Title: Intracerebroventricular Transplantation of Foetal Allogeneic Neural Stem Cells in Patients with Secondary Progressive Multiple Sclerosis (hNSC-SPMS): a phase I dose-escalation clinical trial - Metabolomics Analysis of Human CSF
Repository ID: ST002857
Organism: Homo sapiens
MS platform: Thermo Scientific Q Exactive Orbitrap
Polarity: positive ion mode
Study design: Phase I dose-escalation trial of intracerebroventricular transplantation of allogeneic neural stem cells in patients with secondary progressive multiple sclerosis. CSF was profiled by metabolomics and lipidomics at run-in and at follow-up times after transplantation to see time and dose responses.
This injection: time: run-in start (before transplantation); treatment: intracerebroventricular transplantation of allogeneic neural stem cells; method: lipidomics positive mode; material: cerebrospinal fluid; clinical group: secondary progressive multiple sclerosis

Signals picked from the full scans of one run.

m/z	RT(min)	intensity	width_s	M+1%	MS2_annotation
315.0928	1.19	2.3e6	9	-
332.1193	1.19	1.2e6	9	-
316.0921	1.19	4.5e5	9	-
317.0895	1.19	3.4e5	9	13
397.0832	1.19	3.1e5	6	36
223.0635	1.21	6.5e7	7	1
297.0823	1.21	6.0e7	6	22
389.1114	1.21	3.7e7	6	31
299.0616	1.21	3.4e7	6	-
371.1010	1.21	3.2e7	6	30
411.0934	1.21	2.6e7	6	32
281.0508	1.21	1.8e7	5	-
225.0428	1.21	1.6e7	7	-
341.1085	1.21	1.1e7	6	20
355.0696	1.21	9.5e6	6	26
224.0626	1.21	8.5e6	7	9
209.1023	1.21	7.8e6	6	7
322.0775	1.21	7.0e6	6	-
300.0611	1.21	6.9e6	6	-
227.0220	1.21	5.9e6	6	-
248.0588	1.21	5.3e6	7	-
427.0674	1.21	5.2e6	7	29
301.0582	1.21	4.6e6	6	-
149.0448	1.21	4.5e6	5	4
167.0554	1.21	3.9e6	6	5
283.1210	1.21	3.9e6	9	-
250.0380	1.21	3.6e6	6	-
229.0013	1.21	3.3e6	6	-
282.0498	1.21	3.2e6	5	-
211.0816	1.21	3.1e6	6	4
190.0713	1.21	2.7e6	6	7
151.0241	1.21	2.6e6	5	-
283.0476	1.21	2.4e6	5	-
191.0917	1.21	2.4e6	5	7
226.0420	1.21	2.1e6	7	9
252.0173	1.21	2.0e6	7	-
283.0304	1.21	1.9e6	6	-
169.0346	1.21	1.9e6	6	-
285.1003	1.21	1.9e6	7	-
264.0901	1.21	1.9e6	7	2
192.0506	1.21	1.6e6	5	5
207.0316	1.21	1.6e6	6	-
406.1381	1.21	1.6e6	6	30
227.0395	1.21	1.5e6	7	-
287.0796	1.21	1.3e6	7	-
323.0767	1.21	1.3e6	6	-
251.1492	1.21	1.3e6	6	-
269.0690	1.21	1.1e6	7	-
267.0897	1.21	1.0e6	7	-
324.0740	1.21	8.5e5	6	19
415.1270	1.21	8.4e5	6	-
228.0211	1.21	8.3e5	6	9
338.1087	1.21	8.1e5	6	22
434.1694	1.21	7.6e5	7	32
289.0589	1.21	7.2e5	7	-
249.0576	1.21	7.2e5	6	-
193.0711	1.21	7.1e5	5	-
302.0573	1.21	6.4e5	6	-
271.0482	1.21	6.4e5	7	-
229.0189	1.21	6.3e5	7	-
210.1018	1.21	6.2e5	6	14
250.0556	1.21	5.4e5	6	-
210.9907	1.21	5.0e5	5	-
266.0692	1.21	4.9e5	6	-
174.0401	1.21	4.8e5	5	-
230.0006	1.21	4.7e5	7	-
150.0444	1.21	4.7e5	5	-
284.1208	1.21	4.6e5	9	12
251.0367	1.21	4.6e5	6	-
359.1190	1.21	4.6e5	6	26
471.1021	1.21	4.5e5	5	45
285.0096	1.21	4.3e5	6	-
171.0139	1.21	4.2e5	5	-
393.1046	1.21	4.2e5	6	18
168.0549	1.21	4.1e5	6	-
268.9781	1.21	4.1e5	5	-
285.1174	1.21	4.0e5	9	-
433.0755	1.21	3.9e5	6	33
284.0291	1.21	3.7e5	5	-
375.0935	1.21	3.7e5	6	-
252.0349	1.21	3.6e5	6	-
213.0608	1.21	3.3e5	6	-
284.0471	1.21	3.3e5	6	-
230.9807	1.21	3.2e5	7	-
420.1536	1.21	3.1e5	7	31
152.0236	1.21	3.1e5	5	-
179.8768	1.21	3.1e5	6	-
212.0808	1.21	3.0e5	6	-
230.9981	1.21	3.0e5	7	-
357.1396	1.21	2.9e5	6	-
415.0879	1.21	2.8e5	5	16
266.9979	1.21	2.7e5	6	-
184.0818	1.23	1.7e6	109	-
408.1174	1.23	1.2e6	6	27
391.0908	1.23	1.1e6	9	27
359.0282	1.23	5.1e5	6	29
433.1378	1.23	3.7e5	5	38
435.0551	1.23	3.3e5	6	29
355.2841	1.25	1.2e6	11	23
395.2765	1.25	5.9e5	7	26
325.2347	1.49	6.0e5	5	-
405.1064	1.49	3.8e5	6	-
371.1010	1.55	1.2e8	9	34
463.1302	1.55	1.0e8	6	42	C23H22F3N2O3S+
445.1196	1.55	6.2e7	6	40
355.0696	1.55	2.6e7	10	26
480.1568	1.55	2.4e7	6	40
485.1122	1.55	2.2e7	6	40
429.0884	1.55	8.2e6	6	33
501.0861	1.55	4.8e6	6	42
241.0740	1.55	2.7e6	6	-
521.1834	1.55	2.4e6	7	43
467.1239	1.55	2.0e6	5	27
508.1883	1.55	1.7e6	5	45
338.1087	1.55	1.4e6	9	19
375.0935	1.55	1.2e6	9	22
462.1464	1.55	9.6e5	5	-
168.0549	1.55	7.5e5	9	-
268.9781	1.55	6.7e5	9	-
227.1127	1.55	6.4e5	9	-
357.1397	1.55	6.3e5	10	31
494.1723	1.55	6.3e5	7	-
301.0761	1.55	6.2e5	10	-
266.9976	1.55	6.0e5	9	24
285.0096	1.55	5.8e5	10	-
147.0658	1.55	5.0e5	6	-
284.0469	1.55	4.8e5	9	-
489.1062	1.55	4.7e5	5	-
343.0895	1.55	4.3e5	10	-
341.0165	1.55	4.1e5	10	16
242.0729	1.55	3.4e5	4	-
545.1209	1.55	3.3e5	4	45
243.0710	1.55	3.2e5	5	-
489.1449	1.55	2.9e5	7	-
285.0444	1.55	2.9e5	9	-
297.0823	1.57	1.0e8	9	21
223.0635	1.57	8.8e7	9	2
299.0616	1.57	4.8e7	10	-
281.0507	1.57	2.8e7	9	-
209.1023	1.57	1.4e7	10	6
224.0625	1.57	1.1e7	9	9
322.0775	1.57	9.2e6	10	-
300.0609	1.57	9.1e6	10	-
149.0448	1.57	8.2e6	9	4
167.0554	1.57	7.6e6	9	4
191.0917	1.57	5.3e6	9	6
283.1210	1.57	5.3e6	11	-
282.0497	1.57	4.9e6	9	-
190.0713	1.57	4.4e6	9	6
283.0475	1.57	3.6e6	9	-
250.0380	1.57	3.3e6	10	-
251.1491	1.57	2.6e6	11	8
207.0314	1.57	2.5e6	9	5
283.0304	1.57	2.3e6	10	-
264.0901	1.57	1.9e6	11	3
323.0767	1.57	1.8e6	9	-
210.1018	1.57	1.3e6	9	10
324.0740	1.57	1.3e6	9	21
150.0444	1.57	9.5e5	9	-
302.0571	1.57	8.1e5	10	-
249.0576	1.57	6.6e5	9	-
359.1191	1.57	6.5e5	11	21
174.0401	1.57	5.3e5	10	-
285.1173	1.57	5.3e5	11	-
179.8767	1.57	5.1e5	9	-
230.0006	1.57	4.7e5	9	-
251.0368	1.57	4.3e5	9	-
267.0343	1.57	4.2e5	10	-
266.0692	1.57	4.1e5	11	-
303.0547	1.57	3.1e5	9	-
208.0315	1.57	3.0e5	9	-
265.0894	1.57	2.9e5	9	-
225.0428	1.59	1.9e7	10	3
341.1085	1.59	1.7e7	11	21
301.0581	1.59	6.6e6	10	-
227.0220	1.59	6.5e6	10	-
248.0587	1.59	5.4e6	9	-
211.0816	1.59	4.2e6	11	5
151.0241	1.59	3.9e6	9	4
229.0013	1.59	3.2e6	10	-
169.0346	1.59	2.5e6	10	4
285.1003	1.59	2.5e6	11	-
226.0420	1.59	2.4e6	10	8
192.0506	1.59	2.0e6	10	4
252.0173	1.59	1.8e6	9	-
287.0796	1.59	1.6e6	11	-
269.0690	1.59	1.1e6	10	-
267.0897	1.59	1.0e6	11	-
193.0711	1.59	1.0e6	10	9
228.0211	1.59	9.5e5	9	9
289.0588	1.59	9.4e5	10	-
253.1284	1.59	8.5e5	13	-
284.1208	1.59	7.3e5	11	12
271.0482	1.59	6.4e5	11	-
229.0189	1.59	6.1e5	10	-
192.0912	1.59	5.2e5	9	-
250.0556	1.59	5.0e5	10	-
373.0797	1.59	4.8e5	15	28
171.0139	1.59	4.7e5	9	-
213.0609	1.59	4.7e5	10	-
